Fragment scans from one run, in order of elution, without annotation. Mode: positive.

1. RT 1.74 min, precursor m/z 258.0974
131.1072(2)
161.1607(5)
167.9145(2)
173.0442(10)
174.1406(4)
178.1129(8)
183.1000(19)
186.1991(52)
190.1046(9)
198.9885(7)
200.1381(8)
202.2541(13)
212.0942(6)
215.2002(11)
216.9789(39)
220.1120(3)
230.1944(7)
230.9850(3)
240.1443(100)
241.2043(36)
248.9194(10)

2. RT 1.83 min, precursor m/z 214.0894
88.0412(7)
110.0386(10)
139.1601(29)
140.0874(6)
153.8951(24)
156.0495(8)
158.1461(100)
168.0953(26)
171.1352(6)
172.8900(49)
193.2400(13)
196.0608(47)
197.1275(46)

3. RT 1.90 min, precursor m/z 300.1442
106.0837(17)
112.0735(14)
136.8876(4)
139.1545(7)
168.1641(10)
186.0493(4)
188.2063(5)
196.0833(6)
199.1176(11)
214.1016(5)
215.0499(16)
218.1381(10)
219.1684(4)
224.0734(12)
225.1377(6)
226.1763(15)
235.9263(12)
237.0092(6)
239.8867(15)
240.9921(16)
242.1650(46)
247.0680(4)
254.0722(12)
255.9006(4)
259.0332(7)
259.7628(7)
265.2692(4)
272.1698(6)
273.8315(7)
278.8530(9)
282.1297(99)
283.1898(100)

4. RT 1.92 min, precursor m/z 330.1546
108.0103(11)
150.1889(6)
178.1817(9)
185.0287(6)
186.0307(100)
187.1680(6)
192.2157(6)
194.0719(8)
198.2009(5)
201.0897(6)
207.1247(30)
210.9915(17)
213.2368(5)
217.2608(15)
232.1844(6)
237.2242(19)
244.9375(30)
249.9344(6)
252.0074(18)
253.1607(18)
255.1885(9)
256.1013(9)
258.1733(19)
270.0864(47)
270.9250(15)
271.8878(11)
273.0886(22)
274.0075(12)
279.2679(6)
287.9711(21)
288.9297(23)
294.0200(13)
294.8475(26)
302.7359(8)
312.1102(76)
313.1771(58)

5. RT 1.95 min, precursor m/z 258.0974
81.0968(7)
89.0364(2)
93.1150(4)
95.0987(5)
112.9526(7)
142.8799(3)
169.1380(17)
172.8653(10)
184.2041(3)
185.2041(5)
185.9969(29)
198.9203(23)
199.8488(4)
201.1086(4)
202.1077(6)
205.0980(7)
213.0803(5)
214.0432(16)
216.1210(8)
216.8714(18)
224.2010(5)
230.1753(4)
240.1555(100)
241.1085(62)

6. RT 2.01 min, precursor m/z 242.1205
80.9850(24)
83.0590(4)
114.0035(3)
165.1017(22)
170.0697(5)
179.9835(9)
181.2115(30)
182.1344(100)
183.1442(77)
185.9569(10)
194.0858(7)
196.1263(26)
197.0184(29)
197.9386(14)
200.2267(24)
200.9726(15)
206.9852(61)
211.2479(18)
225.2709(50)

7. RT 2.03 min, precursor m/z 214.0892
88.0401(48)
109.9824(16)
114.1184(12)
130.9584(6)
157.9349(46)
172.8992(21)
179.1763(17)
186.0472(27)
191.1340(25)
196.1154(48)
197.2045(100)
206.1371(6)

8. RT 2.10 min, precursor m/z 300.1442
105.0735(3)
152.9308(3)
165.1652(7)
168.0223(13)
180.8738(7)
182.8460(3)
185.1439(4)
190.1969(4)
200.0755(12)
201.0764(6)
210.0949(8)
211.1718(3)
214.2499(5)
227.1815(5)
229.1133(16)
232.2362(7)
240.0280(7)
241.1390(5)
242.0471(10)
243.0897(4)
245.0859(11)
254.0869(12)
255.2256(5)
256.0723(12)
257.1906(14)
258.1688(5)
259.0046(26)
263.2747(17)
264.1155(15)
265.1105(12)
271.0521(3)
275.1230(5)
277.1107(5)
280.1944(6)
282.0599(100)
283.2156(78)

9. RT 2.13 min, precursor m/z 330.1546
99.9896(7)
135.0974(9)
142.9744(5)
145.0997(9)
150.0910(7)
175.1984(5)
179.1067(14)
184.1695(4)
186.0687(100)
187.9640(6)
195.1141(5)
210.1037(8)
214.9401(6)
221.9453(4)
224.8805(9)
227.1279(10)
233.1930(6)
238.1159(12)
250.2103(10)
254.2136(9)
258.3037(13)
268.3156(30)
270.2656(35)
272.1880(9)
286.1861(6)
287.0611(5)
290.0174(10)
295.2132(11)
312.2575(95)
313.2158(90)
315.2025(18)
320.8390(14)

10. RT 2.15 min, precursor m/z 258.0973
57.0797(5)
67.0047(3)
76.0725(5)
129.0671(3)
130.0703(4)
136.1648(5)
141.1700(9)
155.9930(5)
186.1174(4)
198.1785(16)
199.0214(5)
200.2058(5)
201.1681(9)
202.2378(2)
211.2686(9)
212.1562(2)
213.2014(5)
221.2632(6)
222.0959(24)
223.0300(10)
230.2076(8)
240.1535(98)
241.0567(100)

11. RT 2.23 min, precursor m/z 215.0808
59.0493(100)
85.0986(2)
117.1083(31)
123.1360(2)
135.0555(2)
138.8227(2)
155.0752(9)
157.0326(2)
169.1681(4)
170.2048(3)
173.1286(2)
181.1653(1)
187.1108(4)
197.0862(23)

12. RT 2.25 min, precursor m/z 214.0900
66.8964(2)
83.0874(1)
88.0974(13)
96.0961(5)
112.0224(8)
116.1056(11)
123.1528(2)
130.0909(4)
140.1122(5)
142.0932(4)
150.0919(8)
155.1284(12)
156.0738(2)
158.0322(14)
159.1955(2)
161.1971(2)
164.1300(8)
168.1765(6)
169.1017(5)
170.1875(5)
172.1141(26)
179.0858(2)
182.2237(13)
186.2019(15)
196.1718(100)

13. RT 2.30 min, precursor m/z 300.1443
96.9415(3)
110.0431(3)
143.1219(3)
168.2006(4)
170.0825(4)
172.1926(5)
196.1274(4)
199.0184(6)
208.0624(3)
222.1504(3)
225.2370(5)
226.1993(3)
228.2061(3)
232.2132(5)
238.1406(4)
239.2346(69)
240.1480(5)
242.0436(7)
254.2456(6)
256.2302(16)
257.0838(5)
264.1104(7)
265.2623(16)
268.1687(13)
281.2009(5)
282.0769(100)
283.2375(57)

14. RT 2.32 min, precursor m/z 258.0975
73.9841(2)
90.0930(2)
95.1276(8)
104.0733(35)
132.1363(3)
141.1650(1)
152.1363(2)
156.1272(2)
157.0372(3)
159.9564(3)
168.1178(3)
170.0282(3)
180.0863(5)
183.1578(5)
184.0227(5)
188.2187(5)
197.0776(4)
198.2339(10)
199.1840(2)
200.1366(3)
201.8564(2)
212.1289(11)
213.0730(6)
214.1727(8)
216.1725(4)
221.0263(4)
222.2086(5)
223.1689(3)
225.1417(2)
226.1171(10)
230.2569(11)
239.2736(23)
240.1471(100)
241.1693(81)

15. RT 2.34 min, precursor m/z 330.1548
148.0437(5)
164.0979(5)
186.0698(26)
198.0647(6)
207.1237(10)
210.0692(5)
211.1400(6)
238.2535(7)
241.9337(3)
249.1172(6)
253.0115(4)
253.9147(6)
256.2968(16)
258.1142(18)
259.1871(4)
263.2509(6)
266.3112(4)
267.2077(13)
268.1566(15)
269.2351(8)
270.2491(39)
271.2651(5)
272.1628(5)
273.1310(6)
285.2603(13)
286.1365(20)
287.2560(5)
288.2904(5)
294.2049(8)
295.1378(15)
298.2799(7)
299.1777(4)
303.0904(3)
311.2658(12)
312.1280(100)
313.2161(41)

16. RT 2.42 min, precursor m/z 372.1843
133.0445(7)
177.1712(7)
186.1445(21)
187.1129(12)
191.0605(6)
213.2375(7)
216.9703(5)
222.2521(6)
249.1801(4)
250.9873(5)
252.1592(12)
253.2238(7)
254.1428(8)
256.2049(5)
267.1011(6)
268.1988(7)
272.1355(5)
280.2224(6)
296.1532(8)
297.1024(5)
300.1721(7)
307.1941(4)
309.2123(7)
310.1262(6)
311.2774(5)
312.1623(12)
313.0738(7)
326.1437(6)
327.1739(12)
328.2202(17)
336.8045(6)
339.9940(7)
341.0259(8)
354.2124(100)
355.1828(71)
355.9478(17)

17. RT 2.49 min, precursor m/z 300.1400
82.9837(3)
106.1079(8)
115.1501(10)
136.1454(7)
137.9526(2)
146.1578(4)
147.0621(3)
152.1619(4)
156.1177(2)
181.9806(4)
184.2028(2)
185.2154(2)
199.1990(13)
201.2464(8)
205.1446(4)
207.0734(7)
215.1010(2)
217.1562(6)
218.1107(62)
236.0974(10)
239.1736(66)
240.2958(14)
241.0586(6)
242.0983(28)
244.2986(5)
245.1679(12)
250.1076(8)
251.2104(2)
255.1585(10)
257.1697(7)
264.2846(2)
265.2333(2)
268.2409(17)
269.3106(4)
282.1963(20)
283.2301(100)

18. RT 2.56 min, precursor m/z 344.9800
104.9921(61)
128.9536(4)
180.9561(2)
180.9783(7)
204.9126(2)
262.8893(1)
262.9075(1)
262.9814(100)
285.0704(2)
313.1619(8)

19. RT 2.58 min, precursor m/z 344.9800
105.1232(1)
128.9766(2)
137.0728(2)
139.1180(1)
165.0424(1)
182.1086(1)
187.1506(1)
197.1209(1)
199.2226(1)
203.0667(2)
225.1361(1)
261.0722(1)
262.9517(100)
264.0819(2)
271.1535(2)
273.2337(1)
285.0172(10)
286.9220(2)
310.1982(1)
311.2721(1)
313.1368(26)
326.2885(2)
327.2151(15)
328.2388(10)

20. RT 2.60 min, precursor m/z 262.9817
105.0758(100)
112.9693(3)
117.0189(2)
122.1330(6)
127.1339(4)
133.0896(2)
135.0949(4)
137.0950(1)
142.1413(2)
143.0426(4)
144.9488(2)
157.1846(1)
159.1427(5)
165.1579(3)
172.9637(2)
175.1717(3)
177.2278(1)
179.1210(6)
181.0548(29)
183.1338(9)
187.0150(4)
191.0071(4)
203.0799(9)
203.8588(2)
205.0629(10)
209.0943(3)
216.2004(2)
217.1847(17)
219.0910(7)
227.1200(3)
231.0991(8)
235.2213(5)
236.2548(2)
245.1815(61)
246.3118(4)
248.8925(2)

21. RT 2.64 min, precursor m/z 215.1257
71.9840(4)
93.1081(2)
100.9699(2)
123.1334(15)
127.1109(3)
141.1295(29)
142.1206(6)
143.1664(7)
147.0787(3)
150.1154(4)
154.0742(6)
155.1561(31)
157.1706(1)
168.1703(8)
171.1932(23)
173.1015(2)
179.1908(30)
185.1686(19)
187.1924(8)
196.0430(20)
197.2091(100)

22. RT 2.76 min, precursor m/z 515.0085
186.0362(3)
255.0361(2)
261.1726(2)
262.9895(3)
269.0092(3)
279.9615(3)
311.2748(2)
321.2985(3)
325.3809(2)
340.1952(2)
341.3183(4)
347.0936(3)
351.0681(6)
357.1605(6)
375.2346(5)
383.3231(5)
391.0175(3)
417.3490(3)
424.3655(3)
427.9937(5)
431.7660(5)
432.9537(100)
433.6569(7)
456.4312(3)
457.0661(9)
470.4690(7)
471.2424(9)
472.9114(4)
477.3596(2)
479.2255(2)
486.6837(4)
492.9153(6)
496.3997(3)
497.3367(54)
498.2873(21)
506.5524(4)

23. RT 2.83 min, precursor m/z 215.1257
123.1073(10)
128.9863(2)
140.1491(6)
153.1092(7)
155.0969(21)
158.1128(4)
158.9862(8)
165.1717(19)
170.0780(8)
179.1688(46)
181.0902(17)
183.1823(17)
186.2017(21)
187.0950(16)
196.0625(3)
197.1676(100)
198.2155(11)

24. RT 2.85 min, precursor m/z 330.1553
123.1297(9)
128.9964(17)
130.1713(12)
136.9605(9)
145.0442(30)
148.0331(8)
158.8428(10)
165.0543(10)
172.2157(9)
174.0884(7)
186.0932(100)
197.1707(8)
207.2370(29)
220.1684(8)
230.2622(11)
244.7985(77)
248.1157(15)
249.0218(6)
253.2744(8)
254.0831(13)
255.2170(8)
258.1858(27)
266.2005(7)
267.2580(8)
269.2791(18)
270.3406(22)
272.2003(8)
273.1020(13)
284.2049(9)
285.3063(12)
294.1334(13)
295.0728(16)
298.0948(19)
303.1877(7)
312.2751(83)
313.2719(51)

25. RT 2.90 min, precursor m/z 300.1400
81.0532(3)
106.0811(3)
117.0231(3)
142.0242(3)
146.0182(3)
153.1026(5)
154.1944(9)
156.0869(4)
168.0854(7)
171.1878(5)
199.2492(16)
203.2383(81)
215.2185(5)
219.0101(3)
223.0855(14)
224.0163(3)
225.1837(13)
226.0517(13)
229.2692(6)
235.0995(4)
236.0670(17)
240.1769(4)
241.0349(8)
242.0591(19)
244.0489(7)
245.0829(8)
254.3122(14)
255.1177(5)
255.9318(4)
261.9874(6)
264.1419(14)
265.1848(5)
268.2594(8)
281.0277(7)
282.1859(94)
283.1954(100)

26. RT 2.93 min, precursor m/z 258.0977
113.0919(8)
136.0881(5)
161.1796(1)
167.0649(3)
181.9192(2)
183.1612(3)
184.1463(4)
186.0229(2)
190.2115(5)
195.1019(5)
198.1453(14)
199.1354(10)
201.2543(14)
202.1098(4)
208.2562(2)
213.0548(14)
216.1724(9)
216.8868(2)
223.0288(16)
226.0480(19)
228.9246(4)
230.2163(22)
241.1635(100)
242.1976(9)

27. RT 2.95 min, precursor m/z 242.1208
81.0556(18)
88.0694(3)
109.0513(4)
125.0735(4)
144.0211(6)
172.1697(4)
174.0818(4)
176.1773(8)
182.1735(91)
196.1111(21)
199.0255(4)
200.1333(42)
200.9711(23)
207.2451(3)
212.2126(6)
214.0685(12)
224.1746(100)

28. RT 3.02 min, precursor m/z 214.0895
86.1230(2)
142.9513(2)
155.1963(3)
158.0721(100)
161.0511(5)
172.9155(3)
177.1058(2)
178.1098(1)
179.2186(12)
196.1479(13)
197.1820(25)

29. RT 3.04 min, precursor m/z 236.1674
104.0429(100)
144.1360(2)
159.0818(8)
171.1367(12)
208.0362(2)
218.2242(18)
219.1077(2)

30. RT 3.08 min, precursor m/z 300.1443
80.9067(14)
93.0997(6)
108.0381(5)
110.1150(6)
128.0373(3)
142.1176(3)
157.1316(3)
158.0768(5)
168.1178(8)
176.1269(5)
180.1486(9)
194.1509(8)
195.1432(6)
197.1539(3)
199.2032(15)
203.1432(7)
210.0013(6)
211.1144(11)
214.7607(25)
232.0094(14)
236.8997(6)
241.0419(20)
242.1187(12)
243.8181(21)
254.2461(15)
255.1557(3)
258.2279(8)
259.0322(10)
264.1303(4)
265.2311(8)
268.1689(28)
272.1886(10)
282.1737(96)
283.1299(100)
284.1176(10)

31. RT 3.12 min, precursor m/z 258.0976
81.0700(5)
104.0280(4)
106.1450(4)
109.1448(13)
114.0519(2)
139.1170(5)
139.9808(6)
155.1269(11)
157.0013(10)
159.0220(11)
160.0851(6)
165.0619(6)
167.0885(18)
168.0205(9)
171.1379(8)
183.1923(6)
184.1367(10)
186.0987(18)
198.0588(8)
199.1322(4)
199.9500(81)
208.2624(29)
212.0009(13)
213.1703(11)
214.2405(8)
215.2570(5)
217.0218(33)
220.1470(13)
224.1619(13)
226.2281(34)
228.1216(24)
229.2521(2)
230.0578(14)
239.0564(8)
240.0733(100)
241.0543(71)

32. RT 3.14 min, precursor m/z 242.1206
81.0067(30)
137.0127(5)
153.0698(15)
157.0690(11)
179.0189(14)
181.0528(13)
182.1421(87)
183.0952(11)
196.2196(37)
196.9340(17)
198.0011(5)
199.0710(19)
200.0552(40)
200.8622(36)
208.1867(22)
211.9727(7)
224.2442(100)
225.1820(50)

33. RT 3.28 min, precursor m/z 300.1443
106.0054(5)
128.1660(5)
134.1652(3)
147.9911(3)
168.0994(20)
171.0409(13)
181.0382(8)
190.0170(8)
201.2585(5)
214.8977(8)
217.9920(8)
218.9134(5)
225.2274(3)
228.0566(8)
228.9929(8)
233.1061(3)
238.9930(5)
239.9454(32)
241.1655(12)
242.0734(7)
243.0940(16)
254.2519(8)
256.2545(10)
256.9193(9)
258.2546(6)
259.0750(12)
264.2506(13)
265.2895(8)
270.9532(4)
273.0511(3)
282.0952(60)
283.2106(100)

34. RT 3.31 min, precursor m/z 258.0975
78.1097(14)
99.0849(10)
101.9613(9)
118.0583(24)
124.0341(14)
138.1555(6)
155.1841(12)
157.8872(21)
160.2072(14)
167.0835(12)
179.1226(6)
181.0172(9)
182.0504(8)
191.0279(5)
195.2493(7)
198.0969(52)
200.1503(17)
202.0031(24)
213.8634(27)
215.0766(7)
216.0886(26)
216.9110(88)
223.0735(18)
226.1453(12)
230.0321(59)
230.9703(10)
240.1491(80)
241.1861(100)

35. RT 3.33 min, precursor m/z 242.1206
81.0437(17)
123.0432(4)
125.0739(9)
134.9269(3)
140.0281(6)
144.8783(11)
151.1916(11)
154.1822(3)
166.1656(13)
180.9244(17)
182.0450(60)
184.8860(39)
186.1285(53)
189.1413(3)
196.1078(31)
198.0580(3)
198.9857(5)
200.2115(72)
210.2263(11)
214.1602(12)
224.2013(100)
225.1520(47)

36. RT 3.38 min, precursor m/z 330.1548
73.0910(13)
130.1441(12)
135.1513(5)
145.0625(29)
147.0977(7)
159.0786(9)
186.0808(100)
187.2218(7)
191.0703(7)
192.2278(6)
195.0938(9)
207.1278(45)
211.0581(6)
213.2584(10)
237.0273(10)
241.2723(9)
243.1887(6)
244.9624(42)
252.0693(26)
253.0322(18)
253.9568(21)
255.1805(10)
256.1663(10)
257.2098(13)
258.2199(16)
261.1732(6)
269.9911(59)
271.0833(59)
272.0123(14)
273.2392(13)
286.1861(11)
294.1540(7)
295.0087(20)
302.0281(26)
312.2796(100)
313.1733(64)

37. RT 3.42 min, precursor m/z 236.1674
55.9584(3)
104.0599(100)
146.1154(1)
159.1169(6)
171.2189(16)
177.2224(1)
178.1895(2)
190.1730(2)
195.0664(1)
201.2167(2)
218.1611(20)

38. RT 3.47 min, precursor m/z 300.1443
81.0953(2)
93.9725(1)
124.0840(1)
140.1457(1)
162.9659(1)
167.9209(1)
199.1642(2)
200.2151(2)
203.1712(1)
208.0660(2)
211.1065(1)
212.2278(2)
214.9409(4)
216.2180(3)
218.1295(1)
219.2018(2)
228.0389(2)
232.1830(2)
233.0794(1)
237.1025(2)
240.1813(3)
241.1791(1)
242.1613(4)
253.3025(1)
254.2755(2)
257.8966(2)
259.0101(3)
264.2375(4)
268.1597(1)
272.1887(2)
277.0381(2)
281.1464(1)
282.2299(10)
283.1237(19)
284.1304(2)
300.1486(100)

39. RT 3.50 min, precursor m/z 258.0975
88.9553(6)
90.0684(5)
100.1298(5)
110.1492(4)
111.0464(10)
118.9334(11)
123.0067(27)
137.0226(9)
149.9219(5)
158.1457(7)
159.0171(7)
166.1693(4)
167.1698(12)
173.0160(9)
179.0065(7)
184.1468(16)
189.9286(13)
194.1918(13)
195.0264(17)
196.9281(7)
198.0004(12)
198.9240(10)
199.8696(77)
202.1140(9)
213.2108(14)
214.0808(12)
215.0521(7)
216.0396(16)
216.8061(4)
226.2324(9)
229.1642(13)
230.0574(32)
237.2636(13)
239.0504(11)
240.0668(100)
241.1391(71)

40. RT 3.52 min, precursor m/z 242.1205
56.9128(3)
80.9276(17)
83.0023(8)
109.0174(4)
115.0849(6)
136.1173(2)
141.0891(4)
152.0880(5)
158.0837(3)
165.1726(6)
169.1462(17)
170.1083(8)
178.0873(7)
181.1723(5)
182.1579(34)
196.0847(4)
197.8702(21)
200.0442(21)
210.1641(3)
211.9702(2)
214.1225(8)
224.1819(100)
225.1741(37)

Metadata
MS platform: LTQ Velos ETD
Run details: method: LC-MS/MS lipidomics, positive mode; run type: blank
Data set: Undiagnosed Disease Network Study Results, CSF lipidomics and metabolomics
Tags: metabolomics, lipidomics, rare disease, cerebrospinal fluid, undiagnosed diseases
